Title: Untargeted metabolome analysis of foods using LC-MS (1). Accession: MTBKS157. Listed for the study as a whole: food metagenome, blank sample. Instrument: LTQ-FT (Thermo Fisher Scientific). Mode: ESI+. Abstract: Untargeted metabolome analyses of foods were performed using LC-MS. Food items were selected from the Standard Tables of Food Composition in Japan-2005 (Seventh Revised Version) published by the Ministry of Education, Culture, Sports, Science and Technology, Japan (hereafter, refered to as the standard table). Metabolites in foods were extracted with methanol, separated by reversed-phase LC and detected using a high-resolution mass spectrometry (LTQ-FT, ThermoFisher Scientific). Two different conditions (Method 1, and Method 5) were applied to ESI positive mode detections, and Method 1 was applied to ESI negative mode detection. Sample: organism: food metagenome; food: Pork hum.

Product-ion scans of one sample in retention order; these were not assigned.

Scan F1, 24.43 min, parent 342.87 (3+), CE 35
115.92, 3; 388.00, 2; 445.46, 8; 447.52, 19; 448.45, 4;
456.52, 100; 457.42, 6; 774.56, 3

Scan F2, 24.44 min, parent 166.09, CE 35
119.97, 100; 148.97, 9

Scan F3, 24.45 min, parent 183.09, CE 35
129.04, 11; 141.88, 6; 146.91, 47; 164.98, 100

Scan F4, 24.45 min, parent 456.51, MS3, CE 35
387.82, 13; 388.47, 4; 438.82, 10; 442.80, 2; 447.55, 100;
448.38, 8

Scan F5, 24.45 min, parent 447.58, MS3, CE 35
330.35, 27; 331.37, 8; 375.07, 3; 379.14, 10; 391.88, 14;
392.62, 5; 424.27, 3; 425.30, 3; 430.00, 3; 433.43, 9;
434.20, 7; 438.70, 100; 439.42, 22

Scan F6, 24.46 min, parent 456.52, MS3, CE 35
235.16, 3; 387.97, 16; 400.60, 2; 433.75, 3; 438.66, 8;
439.36, 9; 442.51, 3; 447.57, 100; 448.36, 6

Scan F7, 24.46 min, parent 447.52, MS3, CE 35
235.26, 3; 330.41, 11; 379.39, 3; 392.25, 16; 429.84, 4;
433.96, 23; 438.75, 100; 439.55, 17

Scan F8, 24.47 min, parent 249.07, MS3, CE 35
120.00, 100; 130.02, 12

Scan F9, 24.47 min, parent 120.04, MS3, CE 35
74.00, 42; 92.75, 20; 101.99, 100

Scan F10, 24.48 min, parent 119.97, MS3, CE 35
90.92, 11; 93.06, 100; 103.05, 34

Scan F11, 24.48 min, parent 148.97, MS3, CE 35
121.11, 6; 130.92, 100

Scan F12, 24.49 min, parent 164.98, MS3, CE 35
110.98, 2; 128.91, 28; 146.90, 100

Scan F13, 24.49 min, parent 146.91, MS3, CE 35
63.70, 40; 68.80, 100; 84.66, 6; 102.97, 16; 128.76, 8

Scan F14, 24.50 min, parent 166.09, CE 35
119.93, 100; 148.95, 9

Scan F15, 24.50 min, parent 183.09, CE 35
128.98, 10; 141.85, 8; 146.81, 45; 164.88, 100

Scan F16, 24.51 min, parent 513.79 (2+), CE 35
235.25, 3; 387.88, 10; 445.38, 17; 446.00, 8; 447.49, 43;
448.38, 2; 456.50, 85; 458.60, 2; 473.77, 3; 496.20, 2;
505.11, 100; 551.29, 2; 555.07, 3; 595.49, 3; 677.52, 5;
679.52, 2; 774.52, 7; 792.63, 3; 793.59, 2; 889.58, 5;
890.73, 3

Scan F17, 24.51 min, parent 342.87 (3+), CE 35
115.99, 4; 298.94, 2; 388.09, 4; 442.96, 2; 445.55, 10;
447.53, 23; 448.50, 3; 456.57, 100; 457.45, 10; 774.65, 2

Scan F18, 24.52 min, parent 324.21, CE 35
268.17, 100

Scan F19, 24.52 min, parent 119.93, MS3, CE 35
92.95, 57; 102.93, 100; 120.01, 7

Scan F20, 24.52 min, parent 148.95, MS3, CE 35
121.01, 5; 130.90, 100

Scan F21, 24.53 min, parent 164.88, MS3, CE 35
128.90, 38; 136.59, 6; 146.78, 100

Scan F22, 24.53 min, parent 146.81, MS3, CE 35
68.87, 100; 128.86, 16

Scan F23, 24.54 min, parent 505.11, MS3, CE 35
330.27, 11; 382.34, 4; 438.51, 3; 439.52, 4; 447.40, 100;
456.43, 16; 496.38, 4

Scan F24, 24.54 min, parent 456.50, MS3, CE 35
235.03, 2; 330.29, 6; 387.98, 23; 400.48, 2; 438.19, 5;
438.88, 12; 442.82, 3; 447.52, 100; 448.49, 5

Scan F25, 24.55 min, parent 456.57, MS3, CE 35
235.11, 3; 379.91, 2; 388.05, 11; 433.70, 4; 438.65, 6;
439.61, 4; 447.56, 100; 448.37, 16

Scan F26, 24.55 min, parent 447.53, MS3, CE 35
275.10, 4; 330.27, 6; 331.17, 3; 362.88, 6; 390.96, 2;
392.73, 11; 402.12, 4; 405.65, 3; 424.90, 20; 433.42, 14;
434.04, 3; 436.27, 2; 438.76, 100; 439.71, 28

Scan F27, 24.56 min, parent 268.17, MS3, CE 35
212.02, 100; 252.24, 8

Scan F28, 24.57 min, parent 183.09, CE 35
128.95, 9; 141.87, 5; 146.90, 43; 164.97, 100

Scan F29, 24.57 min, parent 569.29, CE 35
197.11, 2; 226.02, 7; 257.95, 5; 276.08, 3; 294.23, 3;
347.38, 2; 355.21, 3; 356.20, 6; 373.27, 73; 422.32, 18;
470.31, 100; 476.77, 2; 493.47, 5; 514.00, 5; 531.36, 4;
536.24, 3; 551.25, 14; 552.46, 17

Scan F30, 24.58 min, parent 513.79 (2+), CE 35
387.93, 5; 388.60, 3; 433.95, 3; 438.83, 3; 445.33, 28;
446.05, 6; 447.70, 44; 456.35, 82; 456.99, 28; 458.43, 4;
465.58, 6; 495.26, 6; 496.22, 13; 497.43, 5; 504.98, 100;
598.15, 5; 607.99, 3; 611.67, 3; 615.36, 3; 629.43, 4;
641.10, 7; 677.43, 8; 680.16, 3; 713.74, 4; 774.44, 5;
792.48, 8; 889.49, 4; 890.57, 5

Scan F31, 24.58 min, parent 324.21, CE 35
212.08, 2; 268.21, 100

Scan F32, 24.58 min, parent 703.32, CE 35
235.70, 8; 268.24, 19; 337.51, 25; 387.87, 16; 397.33, 19;
458.15, 13; 476.47, 12; 483.32, 7; 484.42, 18; 492.24, 9;
500.04, 22; 525.06, 12; 535.16, 12; 551.53, 14; 563.17, 12;
581.25, 48; 598.22, 26; 598.91, 23; 599.75, 7; 615.60, 15;
624.32, 40; 650.69, 7; 657.11, 14; 667.30, 15; 668.34, 52;
685.27, 100; 686.43, 35; 692.72, 50

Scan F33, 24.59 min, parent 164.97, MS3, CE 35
86.93, 3; 128.98, 28; 147.01, 100

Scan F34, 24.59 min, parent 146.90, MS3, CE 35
68.99, 100; 110.74, 11; 116.83, 18; 129.07, 62

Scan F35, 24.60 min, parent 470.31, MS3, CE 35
226.45, 11; 241.12, 20; 258.02, 100; 276.21, 63; 356.01, 34;
373.11, 89; 425.20, 33; 452.57, 13; 453.46, 13

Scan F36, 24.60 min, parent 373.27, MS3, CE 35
226.09, 100; 244.15, 8; 257.49, 5; 258.17, 5; 356.31, 43

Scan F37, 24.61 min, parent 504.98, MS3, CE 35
210.04, 3; 299.37, 5; 330.31, 7; 362.24, 3; 382.03, 5;
424.63, 5; 438.64, 12; 439.40, 8; 447.40, 100; 448.02, 26;
456.35, 7; 456.98, 7; 496.12, 4

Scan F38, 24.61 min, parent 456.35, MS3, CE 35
330.31, 6; 384.50, 3; 388.11, 32; 436.44, 3; 438.92, 15;
447.61, 100

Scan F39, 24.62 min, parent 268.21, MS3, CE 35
180.19, 3; 183.16, 7; 210.48, 2; 211.98, 100; 252.27, 11

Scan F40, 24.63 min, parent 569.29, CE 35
226.05, 6; 227.27, 3; 343.38, 3; 365.36, 4; 373.41, 40;
394.29, 5; 422.29, 23; 470.36, 100; 484.54, 3; 503.34, 6;
507.65, 3; 525.29, 5; 551.08, 6; 551.68, 4; 562.02, 13

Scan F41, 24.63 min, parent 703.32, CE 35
274.26, 16; 313.28, 17; 348.20, 8; 401.54, 8; 423.43, 11;
435.23, 18; 448.16, 20; 466.35, 29; 475.31, 54; 476.17, 11;
484.36, 24; 488.86, 14; 493.43, 19; 517.31, 8; 535.30, 26;
565.34, 10; 570.14, 11; 581.14, 26; 598.38, 25; 614.78, 9;
650.52, 19; 657.38, 26; 658.14, 15; 667.23, 15; 668.18, 16;
684.64, 9; 685.51, 100; 686.39, 48

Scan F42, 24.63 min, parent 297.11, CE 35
182.09, 8; 233.20, 2; 237.19, 2; 251.16, 12; 261.14, 10;
262.17, 8; 279.08, 100; 280.08, 2

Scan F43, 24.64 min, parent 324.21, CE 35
212.06, 3; 268.21, 100; 315.03, 3; 315.82, 2

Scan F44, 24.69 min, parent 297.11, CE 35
182.08, 8; 237.02, 3; 251.19, 29; 261.07, 17; 262.13, 15;
279.05, 100; 280.14, 3

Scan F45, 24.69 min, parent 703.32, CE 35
242.05, 19; 331.22, 9; 355.30, 15; 383.41, 13; 448.24, 18;
458.21, 30; 466.20, 62; 475.23, 49; 476.31, 31; 484.29, 53;
488.87, 9; 493.38, 46; 535.24, 10; 561.63, 17; 563.39, 14;
570.10, 14; 581.36, 27; 598.33, 75; 606.35, 31; 616.43, 49;
628.57, 13; 632.24, 26; 644.67, 34; 650.41, 26; 667.24, 26;
668.28, 64; 685.31, 100; 686.39, 40

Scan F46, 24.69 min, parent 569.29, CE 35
226.00, 8; 355.40, 4; 356.26, 5; 373.36, 78; 394.37, 5;
397.40, 3; 402.97, 2; 422.21, 22; 426.22, 3; 442.81, 2;
470.32, 100; 549.46, 5; 551.54, 25; 552.36, 4; 554.24, 3;
558.01, 5; 559.31, 7; 559.92, 3

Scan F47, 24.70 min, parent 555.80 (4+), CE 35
390.46, 9; 470.02, 8; 524.08, 10; 547.46, 26; 698.37, 16;
701.90, 9; 779.54, 10; 1875.33, 9; 1923.84, 17; 1925.91, 9;
1928.45, 14; 1929.19, 10; 1943.42, 10; 1944.61, 29; 1946.87, 13;
1950.48, 95; 1953.70, 31; 1955.18, 9; 1958.34, 28; 1967.31, 11;
1974.88, 66; 1977.88, 100; 1979.27, 17; 1981.69, 16; 1987.91, 17;
1992.13, 13; 1993.87, 26; 1998.24, 62

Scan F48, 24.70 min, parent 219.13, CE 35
132.05, 33; 173.10, 60; 201.15, 100

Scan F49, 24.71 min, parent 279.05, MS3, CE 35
233.12, 10; 237.13, 12; 251.23, 18; 261.06, 100; 262.13, 47

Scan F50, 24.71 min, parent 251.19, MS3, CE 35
84.80, 2; 136.06, 28; 188.19, 5; 189.90, 3; 191.10, 32;
206.07, 29; 233.21, 100; 233.98, 5

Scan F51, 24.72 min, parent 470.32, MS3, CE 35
195.16, 4; 226.12, 19; 258.01, 73; 258.64, 56; 259.25, 17;
276.10, 11; 305.13, 21; 341.31, 57; 373.32, 100; 383.52, 27;
452.66, 8; 453.31, 11
